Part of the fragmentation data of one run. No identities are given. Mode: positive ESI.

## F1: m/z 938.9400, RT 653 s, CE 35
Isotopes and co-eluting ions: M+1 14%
strong (>30%): 802.886
medium (5-30%): 366.242 459.018 568.690 657.364 683.565 727.800 747.531 772.159 870.680 892.110 893.765
weak (<5%): 499.480 509.429

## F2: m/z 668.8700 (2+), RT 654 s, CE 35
strong (>30%): 531.962 600.786
medium (5-30%): 531.106 532.857 599.861 622.005
weak (<5%): 464.056 464.766 621.240

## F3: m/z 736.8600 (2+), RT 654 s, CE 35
strong (>30%): 430.993 532.901 566.843 600.983 634.815 668.725 702.669 838.570 906.721 974.524 1042.662 1110.566 1246.586
medium (5-30%): 498.980 600.217 690.713 770.942 841.983

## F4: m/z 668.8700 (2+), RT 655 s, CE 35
strong (>30%): 531.933 600.337 600.965 770.774 906.527 1110.534
medium (5-30%): 226.994 362.915 430.902 498.860 530.919 532.970 566.835 621.850 634.977 702.656 838.743 974.653

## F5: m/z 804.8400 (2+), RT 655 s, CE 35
strong (>30%): 530.959 531.974 666.997 667.885 735.799 736.763
medium (5-30%): 462.716 533.007 598.945 599.857 600.812 668.858 735.117 757.917 1178.662 1246.921
weak (<5%): 363.112 745.788

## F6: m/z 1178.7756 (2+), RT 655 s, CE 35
strong (>30%): 1962.837 1965.028 1977.582 1989.500 1991.558
medium (5-30%): 1641.669 1879.508 1904.100 1945.995 1947.061 1951.840 1959.172 1959.806 1963.742 1970.736 1973.184 1990.892 1998.214

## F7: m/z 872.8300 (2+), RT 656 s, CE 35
strong (>30%): 600.010 702.647 735.733 736.752 770.683 803.699 804.763 825.704 838.753 906.713 974.564 1042.336 1110.669 1246.570 1314.553 1382.353 1450.305 1518.426

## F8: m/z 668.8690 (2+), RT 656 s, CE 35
strong (>30%): 531.474 532.140 600.917 621.903
medium (5-30%): 464.055 532.999 599.217 600.117 811.462
weak (<5%): 275.433 462.845 583.064 585.344

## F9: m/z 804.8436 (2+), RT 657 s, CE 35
strong (>30%): 531.977 667.899 736.768
medium (5-30%): 417.547 530.978 600.944 668.881 686.548 690.131 736.120 757.574 781.368 1565.835
weak (<5%): 350.146 543.063 622.118 629.583 1531.801

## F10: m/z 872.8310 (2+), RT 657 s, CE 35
strong (>30%): 598.994 599.866 735.828 803.944 804.775 1702.020
medium (5-30%): 567.647 639.675 667.909 736.872 745.926 756.803 798.802 802.795 825.965 826.964 949.433 1417.054

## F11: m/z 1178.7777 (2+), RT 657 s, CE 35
strong (>30%): 1959.820 1969.829 1994.501 1996.538
medium (5-30%): 1798.958 1904.432 1920.247 1930.163 1938.074 1940.404 1941.642 1946.368 1950.118 1952.930 1967.739 1978.351 1989.336 1999.040

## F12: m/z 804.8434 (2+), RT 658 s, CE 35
strong (>30%): 647.965 667.342 737.059 759.723
medium (5-30%): 493.447 509.950 530.759 531.868 551.553 629.680 668.108 720.235 736.232 760.405 1178.514 1224.997 1474.586 1585.307

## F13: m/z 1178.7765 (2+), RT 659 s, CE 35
strong (>30%): 1824.470 1914.805 1934.952 1959.784 1971.957 1984.563 1988.073 1990.348 1991.486 1998.859
medium (5-30%): 906.528 1042.609 1110.095 1144.114 1973.431 1974.771 1997.357 1999.732

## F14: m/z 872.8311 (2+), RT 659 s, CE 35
strong (>30%): 735.981 736.842 804.000 804.747 1713.568 1743.597
medium (5-30%): 600.087 600.914 668.375 734.818 745.245 757.699 826.499 831.982 838.467 856.519 1178.174 1359.548

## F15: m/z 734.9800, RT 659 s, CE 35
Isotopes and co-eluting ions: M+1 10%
strong (>30%): 530.894 598.921 666.841 688.944
medium (5-30%): 462.912 688.007
weak (<5%): 327.096 621.105 628.644

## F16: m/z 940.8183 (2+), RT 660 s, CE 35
strong (>30%): 668.038 803.242 871.743 872.811 894.980 906.392 1817.939 1835.335 1859.054 1864.186 1879.312
medium (5-30%): 479.441 684.008 734.747 803.955 838.949 868.185 1863.042

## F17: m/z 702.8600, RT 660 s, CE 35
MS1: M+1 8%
strong (>30%): 430.929 566.741 634.829
medium (5-30%): 362.763 498.818
weak (<5%): 634.227

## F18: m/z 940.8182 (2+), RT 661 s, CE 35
strong (>30%): 1843.751
medium (5-30%): 872.678 1834.006 1872.641
weak (<5%): 805.034 906.403 1779.096 1792.398

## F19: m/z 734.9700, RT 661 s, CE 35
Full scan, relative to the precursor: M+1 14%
strong (>30%): 530.954 598.963 666.882 688.867
medium (5-30%): 462.965 598.330 620.939 666.235 688.249
weak (<5%): 327.007

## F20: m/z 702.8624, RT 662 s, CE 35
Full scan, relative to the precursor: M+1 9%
strong (>30%): 430.806 566.779 634.688
medium (5-30%): 498.823
weak (<5%): 362.869

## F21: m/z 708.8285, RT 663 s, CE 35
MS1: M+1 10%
strong (>30%): 571.874 639.887 661.956
medium (5-30%): 504.012 640.890
weak (<5%): 572.748 662.895 674.055 674.900 685.080

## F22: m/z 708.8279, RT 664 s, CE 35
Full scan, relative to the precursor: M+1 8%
strong (>30%): 571.960 639.884 661.884
medium (5-30%): 503.950 572.903 640.907
weak (<5%): 663.024 675.204 685.065

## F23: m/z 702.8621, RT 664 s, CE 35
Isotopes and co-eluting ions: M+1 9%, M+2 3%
strong (>30%): 430.871 566.773 634.764
medium (5-30%): 498.769
weak (<5%): 362.825

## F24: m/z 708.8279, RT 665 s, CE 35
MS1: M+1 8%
strong (>30%): 571.956 639.914 661.910
medium (5-30%): 503.944 573.014 640.911 663.008 674.566 685.399
weak (<5%): 659.574 686.132

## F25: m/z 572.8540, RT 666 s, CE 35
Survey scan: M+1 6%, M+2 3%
strong (>30%): 503.957
medium (5-30%): 426.965 436.057 505.033 526.117 526.968 554.928

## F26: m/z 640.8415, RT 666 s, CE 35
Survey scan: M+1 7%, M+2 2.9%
strong (>30%): 571.891
medium (5-30%): 503.992 572.950 593.893 606.654 617.456 631.891
weak (<5%): 595.172 607.502 618.082

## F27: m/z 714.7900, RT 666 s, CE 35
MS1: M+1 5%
strong (>30%): 668.790
medium (5-30%): 668.164
weak (<5%): 622.838 640.877 646.055 696.741

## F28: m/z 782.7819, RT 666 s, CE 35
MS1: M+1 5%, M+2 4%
strong (>30%): 735.884
medium (5-30%): 698.650 714.056 736.729 748.970
weak (<5%): 243.166 554.135 700.527 714.955 764.373

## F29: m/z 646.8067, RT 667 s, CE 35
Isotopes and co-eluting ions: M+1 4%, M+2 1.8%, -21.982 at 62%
strong (>30%): 600.770

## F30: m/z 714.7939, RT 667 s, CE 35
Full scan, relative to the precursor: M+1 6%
strong (>30%): 668.137 668.841 696.729
medium (5-30%): 568.907 603.954 645.960 646.899 680.926 690.723 691.708
weak (<5%): 548.180 578.858 592.934 616.290 622.904 679.980 685.275 695.260

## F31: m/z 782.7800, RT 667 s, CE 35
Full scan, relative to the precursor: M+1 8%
strong (>30%): 714.014 714.926 735.923 736.992 749.039 759.090
medium (5-30%): 332.358 635.890 680.876 694.857 706.072 722.114 725.662 730.953 748.292 749.904 759.968 767.300

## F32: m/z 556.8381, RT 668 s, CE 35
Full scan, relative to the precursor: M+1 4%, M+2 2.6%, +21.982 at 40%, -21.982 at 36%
strong (>30%): 509.943
medium (5-30%): 454.837 459.020 486.930 487.951 489.013 510.841 514.895 522.875 533.215 534.139
weak (<5%): 346.031 411.338 484.825 521.757 523.595 534.877

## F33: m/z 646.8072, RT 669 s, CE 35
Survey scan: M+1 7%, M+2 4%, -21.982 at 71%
strong (>30%): 600.772

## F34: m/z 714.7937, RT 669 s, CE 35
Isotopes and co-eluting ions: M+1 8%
strong (>30%): 667.908 680.895 696.758
medium (5-30%): 603.888 646.025 646.936 668.820 691.085 691.927 705.354
weak (<5%): 568.906 631.630 656.819 665.619 679.926 681.777 694.072 696.103

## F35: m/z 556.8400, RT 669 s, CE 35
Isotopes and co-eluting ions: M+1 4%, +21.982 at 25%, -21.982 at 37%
strong (>30%): 420.766 510.061 510.939
medium (5-30%): 430.981 459.038 486.756 487.505 488.816 522.855 533.903
weak (<5%): 450.004 453.059 455.066 495.457 521.935 538.003

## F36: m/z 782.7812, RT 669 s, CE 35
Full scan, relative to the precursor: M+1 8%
strong (>30%): 714.960 735.938 736.920 748.293 748.987 749.816 759.144
medium (5-30%): 376.319 635.051 636.868 671.833 684.964 714.291 730.856 733.774 760.234 763.013 764.173

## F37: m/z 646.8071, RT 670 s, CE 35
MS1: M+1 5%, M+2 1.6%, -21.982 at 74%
strong (>30%): 600.768

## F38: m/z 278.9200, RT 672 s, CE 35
strong (>30%): 232.849

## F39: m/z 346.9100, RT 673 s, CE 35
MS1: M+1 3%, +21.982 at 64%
strong (>30%): 142.922 328.163
medium (5-30%): 173.151 218.937 226.099 227.231 245.003 288.997 310.055
weak (<5%): 157.838 191.003 278.268 301.133 305.230 307.089

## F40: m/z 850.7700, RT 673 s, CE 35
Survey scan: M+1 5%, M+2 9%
strong (>30%): 782.884 791.453 816.763
medium (5-30%): 347.260 509.263 527.284 578.900 671.294 689.328 714.878 748.721 782.144 803.715 804.858 814.707 820.890 827.057 850.763

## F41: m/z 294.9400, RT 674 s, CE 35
strong (>30%): 226.901

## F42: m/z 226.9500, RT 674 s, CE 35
strong (>30%): 158.872
weak (<5%): 90.931

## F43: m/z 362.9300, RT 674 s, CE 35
strong (>30%): 226.842
weak (<5%): 158.883

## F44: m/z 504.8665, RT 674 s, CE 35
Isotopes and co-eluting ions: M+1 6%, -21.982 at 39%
strong (>30%): 458.806
medium (5-30%): 368.083 369.093 436.122 437.003
weak (<5%): 232.932 431.020 445.055 446.894 457.656

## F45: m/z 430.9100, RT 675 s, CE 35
strong (>30%): 362.777
medium (5-30%): 226.959 294.749

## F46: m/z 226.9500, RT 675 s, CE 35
strong (>30%): 158.839
weak (<5%): 90.914

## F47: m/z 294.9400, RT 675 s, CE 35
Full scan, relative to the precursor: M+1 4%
strong (>30%): 226.863

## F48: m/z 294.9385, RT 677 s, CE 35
strong (>30%): 226.873

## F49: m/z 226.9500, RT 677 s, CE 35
strong (>30%): 158.848
weak (<5%): 90.843

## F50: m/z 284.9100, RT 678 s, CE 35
strong (>30%): 216.929

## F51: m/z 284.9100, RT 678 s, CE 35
strong (>30%): 216.943

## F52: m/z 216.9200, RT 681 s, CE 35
strong (>30%): 80.835
medium (5-30%): 90.793 148.816 158.888

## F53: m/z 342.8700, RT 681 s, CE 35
strong (>30%): 216.923
medium (5-30%): 226.874
weak (<5%): 206.932

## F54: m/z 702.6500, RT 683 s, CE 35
strong (>30%): 566.553 576.608 634.585
medium (5-30%): 508.884 574.729 584.788 586.820
weak (<5%): 586.191 644.734 656.772 679.043

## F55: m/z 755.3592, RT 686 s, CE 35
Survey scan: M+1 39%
strong (>30%): 361.196 559.383 587.385 686.627
medium (5-30%): 328.266 450.351 489.321 543.495 553.439 560.407 569.354 618.669 626.710 628.563 636.648 638.530 711.598 737.359

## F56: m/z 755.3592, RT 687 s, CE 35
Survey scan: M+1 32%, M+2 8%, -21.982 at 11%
strong (>30%): 559.417 587.363 686.561
medium (5-30%): 328.137 339.239 361.313 450.473 489.407 553.373 560.397 569.457 588.440 618.617 626.621 628.628 636.771 638.723 737.411

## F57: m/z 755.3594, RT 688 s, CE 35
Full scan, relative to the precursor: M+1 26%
strong (>30%): 361.329 559.397 587.366 686.577
medium (5-30%): 328.257 339.308 450.461 489.428 543.457 553.553 560.510 569.354 618.669 624.484 628.697 638.528 711.513 737.445

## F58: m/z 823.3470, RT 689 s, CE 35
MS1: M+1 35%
strong (>30%): 754.630
medium (5-30%): 568.676 609.406 610.550 649.517 667.633 677.206 686.434 694.756 696.468 702.418 704.630 706.632 733.772 755.641 762.493 776.657
weak (<5%): 765.541

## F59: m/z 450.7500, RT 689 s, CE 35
strong (>30%): 216.906 272.022 324.059 332.022 334.255 381.963 382.838 392.908 441.329
medium (5-30%): 219.024 274.036 325.113 332.948 335.037 385.968 389.872 391.914 404.048

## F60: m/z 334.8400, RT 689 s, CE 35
strong (>30%): 216.985 219.034
medium (5-30%): 206.996 208.896 265.926 275.973
weak (<5%): 266.925 316.133

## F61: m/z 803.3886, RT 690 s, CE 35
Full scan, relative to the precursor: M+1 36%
strong (>30%): 387.387 409.331 607.568 635.503 734.577 759.566 785.717 786.530
medium (5-30%): 498.470 537.403 617.520 657.445 666.645 675.542 676.617 756.705 781.835 793.722

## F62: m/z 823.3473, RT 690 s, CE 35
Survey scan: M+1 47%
strong (>30%): 777.408
medium (5-30%): 458.480 591.371 666.661 686.760 697.094 745.631 754.512 755.721 759.891 763.704 788.082 790.642 793.745 794.515 815.016
weak (<5%): 710.904 814.060

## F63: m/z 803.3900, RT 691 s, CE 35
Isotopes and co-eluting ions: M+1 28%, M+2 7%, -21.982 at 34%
strong (>30%): 409.278 635.424 781.609 786.423 793.946
medium (5-30%): 387.336 537.492 607.522 657.314 666.640 674.494 675.761 676.729 724.722 734.583 756.889 759.574 785.472

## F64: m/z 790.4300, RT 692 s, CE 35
strong (>30%): 781.654 782.278
medium (5-30%): 712.506 713.160 761.104 769.494 773.379 774.069
weak (<5%): 703.847 717.918 752.475 760.454 761.719 770.159

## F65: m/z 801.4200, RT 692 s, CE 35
strong (>30%): 723.715 780.792 792.895
medium (5-30%): 569.279 664.608 674.847 675.522 728.694 732.547 754.916 771.456 772.282 783.824 784.732 793.657
weak (<5%): 586.546 611.131 623.632

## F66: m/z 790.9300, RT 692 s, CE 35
strong (>30%): 782.012 782.830
medium (5-30%): 654.669 712.773 717.777 722.685 760.951 761.631 770.014 773.345 774.320
weak (<5%): 664.524 703.932 726.862

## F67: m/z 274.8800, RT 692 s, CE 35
strong (>30%): 178.076 206.855 216.974
medium (5-30%): 138.004 175.026 214.044 215.075 256.144 257.227
weak (<5%): 112.013 157.199 239.139

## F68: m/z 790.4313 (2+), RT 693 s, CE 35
strong (>30%): 781.906
medium (5-30%): 712.763 717.835 760.948 769.478 772.897 773.728 782.591
weak (<5%): 703.859 722.622 752.404 761.600 770.103

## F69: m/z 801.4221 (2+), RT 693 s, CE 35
strong (>30%): 723.730 780.732 792.874
medium (5-30%): 569.376 675.154 771.408 772.259 783.886 784.749 793.612 1016.680 1061.695
weak (<5%): 586.453 623.601 714.705 728.782 732.588 999.720

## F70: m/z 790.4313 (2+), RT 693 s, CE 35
strong (>30%): 781.976 782.717
medium (5-30%): 712.757 760.933 761.728 769.784 773.415 774.234
weak (<5%): 664.400 704.600 709.274 713.692 717.774 718.721 722.651 752.283 753.024

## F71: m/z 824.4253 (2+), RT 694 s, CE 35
strong (>30%): 696.755 697.572 745.839 755.642 756.624 777.837 788.386 800.932 814.868
medium (5-30%): 541.413 591.452 778.644 789.032 793.882 802.882 815.669 1105.668 1189.686

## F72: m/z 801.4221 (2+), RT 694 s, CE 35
strong (>30%): 723.722 780.502 781.252 792.883
medium (5-30%): 569.347 675.231 724.563 728.711 771.483 772.358 783.958 784.770 793.726 1016.701 1061.711
weak (<5%): 586.387 714.781 999.881

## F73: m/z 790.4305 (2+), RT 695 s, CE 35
strong (>30%): 781.970
medium (5-30%): 712.782 760.976 761.601 769.699 773.428 774.151 782.699
weak (<5%): 717.914 726.733 752.339 772.662 1423.891

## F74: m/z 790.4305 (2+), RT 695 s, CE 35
strong (>30%): 781.963 782.705
medium (5-30%): 712.688 760.985 761.784 773.334 774.309
weak (<5%): 703.909 705.762 709.436 713.635 717.785 752.795 769.554 770.186 1423.993

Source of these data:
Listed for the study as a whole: food metagenome, blank sample
MS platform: LTQ-FT (Thermo Fisher Scientific)
This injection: organism: food metagenome; food: Cheeses (processed)
Title: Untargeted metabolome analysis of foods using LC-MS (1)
